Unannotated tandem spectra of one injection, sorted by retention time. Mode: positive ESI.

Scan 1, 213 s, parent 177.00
148.963 100, 107.999 28, 144.133 17, 98.061 10, 121.123 10, 117.056 7, 60.057 5, 133.038 4, 107.087 4, 131.003 3

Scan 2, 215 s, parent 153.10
108.885 100, 76.032 50, 77.011 49, 135.011 32, 95.002 26, 136.059 6, 134.158 4, 107.102 4, 125.080 3, 111.128 2

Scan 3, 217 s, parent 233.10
217.185 100, 190.021 67, 215.126 62, 174.894 62, 157.012 60, 164.963 35, 201.083 34, 151.004 26, 189.154 16, 155.095 9, 96.956 8, 119.964 7, 214.232 7, 177.231 4

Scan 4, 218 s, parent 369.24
183.038 100, 337.291 99, 324.399 91, 223.198 54, 336.235 43, 241.199 33, 169.018 32, 301.324 27, 351.227 25, 350.255 25, 271.219 23, 308.228 22, 227.083 17, 309.263 16

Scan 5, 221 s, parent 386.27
273.010 100, 324.308 65, 287.111 42, 353.167 19, 297.306 16, 325.294 16, 355.309 8, 274.033 8, 340.723 7, 326.995 6, 288.134 6, 368.288 6, 294.341 5, 369.200 5

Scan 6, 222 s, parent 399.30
309.265 100, 311.367 26, 310.346 21, 250.143 18, 367.240 17, 355.168 13, 298.136 9, 381.304 8, 322.913 7, 296.319 6, 341.275 6, 301.214 6, 366.305 5, 299.083 4

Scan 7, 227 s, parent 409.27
377.219 100, 390.078 52, 391.251 46, 351.203 33, 376.250 16, 365.053 15, 362.419 14, 363.251 14, 392.272 14, 350.289 13, 306.025 13, 321.382 12, 348.187 11, 297.047 11

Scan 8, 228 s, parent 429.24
397.292 100, 317.091 93, 396.252 77, 411.222 77, 369.377 74, 301.893 60, 180.963 55, 339.052 51, 330.161 45, 228.109 35, 411.891 34, 301.088 33, 370.225 33, 410.207 33

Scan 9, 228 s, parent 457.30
425.371 100, 424.337 98, 439.198 90, 381.266 63, 413.363 55, 438.173 49, 315.283 43, 379.853 31, 345.202 31, 331.099 29, 397.415 24, 371.054 22, 358.048 22, 312.003 22

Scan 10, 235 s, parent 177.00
148.997 100, 144.109 29, 117.097 19, 131.128 18, 107.972 17, 116.137 9, 130.073 4, 134.089 3, 98.006 3, 132.997 3

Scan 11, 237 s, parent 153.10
108.890 100, 77.015 55, 76.046 49, 135.101 37, 94.909 25, 136.040 5, 93.092 5, 134.133 3, 78.094 2

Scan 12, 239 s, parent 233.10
188.787 100, 174.942 67, 190.100 62, 217.118 51, 215.138 45, 165.005 40, 157.036 39, 201.051 22, 150.995 17, 173.187 11, 200.179 7, 214.048 7, 174.143 6, 155.045 5

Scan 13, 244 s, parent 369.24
183.099 100, 337.237 64, 336.238 53, 223.141 46, 227.155 45, 169.085 45, 324.378 36, 351.294 35, 241.188 34, 301.180 25, 209.097 24, 338.259 21, 350.273 21, 325.057 17

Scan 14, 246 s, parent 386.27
272.968 100, 324.265 71, 287.095 47, 355.221 27, 325.284 18, 353.133 16, 297.305 15, 273.952 10, 327.099 10, 368.233 10, 294.333 8, 310.086 6, 288.208 6, 340.729 6

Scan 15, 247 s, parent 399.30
309.339 100, 250.079 39, 310.385 23, 367.342 18, 298.177 16, 322.870 14, 355.077 13, 340.943 11, 311.329 11, 301.173 8, 381.351 7, 299.214 7, 296.342 5, 286.237 3

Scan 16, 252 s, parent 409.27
377.322 100, 391.291 23, 365.182 15, 376.229 14, 351.237 10, 392.293 9, 390.329 9, 349.295 8, 363.287 4, 364.322 4, 169.136 4, 347.310 4, 378.236 4, 335.231 4

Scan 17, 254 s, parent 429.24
352.823 100, 397.225 62, 410.487 60, 267.116 47, 411.301 47, 396.291 43, 370.110 40, 371.104 35, 369.192 35, 317.225 33, 228.165 32, 301.266 31, 268.212 30, 384.937 30

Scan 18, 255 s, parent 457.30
424.337 100, 425.303 80, 439.364 50, 413.235 29, 315.261 28, 381.229 28, 438.281 24, 399.196 23, 426.304 21, 345.212 17, 344.200 14, 389.168 13, 397.384 13, 412.107 12

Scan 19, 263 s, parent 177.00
149.053 100, 131.115 33, 60.066 29, 117.131 28, 134.050 28, 144.073 25, 108.017 12, 61.034 11, 116.134 10, 121.061 8, 98.050 7, 132.996 4, 135.140 3, 131.999 3

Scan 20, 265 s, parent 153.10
108.894 100, 135.062 30, 95.002 20, 136.094 7, 125.096 3

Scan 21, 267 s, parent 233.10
190.058 100, 215.059 83, 217.185 74, 157.063 57, 188.962 56, 174.957 40, 201.145 39, 164.932 37, 151.047 18, 120.090 11, 200.132 8, 174.224 8, 214.273 3, 202.091 3

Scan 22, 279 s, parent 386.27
273.003 100, 324.320 69, 287.115 43, 297.201 16, 353.229 14, 325.319 12, 355.286 12, 327.002 10, 274.065 10, 340.769 8, 368.348 8, 288.207 7, 294.343 6, 367.350 5

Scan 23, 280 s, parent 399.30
309.273 100, 250.058 37, 310.339 21, 367.306 20, 298.195 17, 354.852 13, 322.973 12, 341.046 10, 301.201 7, 366.334 6, 299.209 6, 381.281 6, 287.161 5, 368.271 4

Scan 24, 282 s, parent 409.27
377.344 100, 391.209 36, 376.203 24, 365.180 14, 390.247 12, 392.214 11, 349.271 10, 351.231 10, 341.153 8, 364.341 7, 347.266 7, 295.197 6, 221.204 5, 250.199 5

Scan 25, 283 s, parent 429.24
397.264 100, 396.384 92, 227.024 76, 411.314 66, 317.103 52, 301.200 52, 268.144 52, 353.046 44, 371.218 44, 410.407 39, 393.373 36, 228.165 34, 327.231 31, 267.164 31

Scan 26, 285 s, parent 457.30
424.297 100, 425.348 63, 439.314 41, 381.246 33, 397.309 33, 438.375 31, 399.100 26, 413.299 26, 426.301 26, 412.202 25, 398.166 20, 440.292 19, 315.255 19, 345.232 16

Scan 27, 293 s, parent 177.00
149.041 100, 134.067 20, 117.124 16, 131.112 11, 144.148 10, 121.142 8, 116.124 8, 133.045 3

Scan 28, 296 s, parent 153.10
108.876 100, 77.028 40, 76.042 39, 134.985 34, 94.992 23, 136.131 7, 120.150 3, 125.107 2

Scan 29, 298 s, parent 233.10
217.192 100, 190.127 45, 215.055 38, 200.206 25, 201.152 22, 120.044 19, 164.991 16, 214.140 14, 189.096 13, 191.182 10, 157.137 6, 173.045 6, 202.091 3

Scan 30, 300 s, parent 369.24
337.283 100, 183.152 67, 301.261 66, 324.326 63, 169.034 38, 223.072 30, 241.250 25, 227.175 24, 271.155 24, 336.319 22, 309.269 16, 351.349 16, 256.093 13, 294.235 13

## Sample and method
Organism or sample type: Mus musculus
Instrument: LTQ FT
Material: spinal cord tissue section
Title: mouse embryo tissue section nanoDESI data dependent collection
Repository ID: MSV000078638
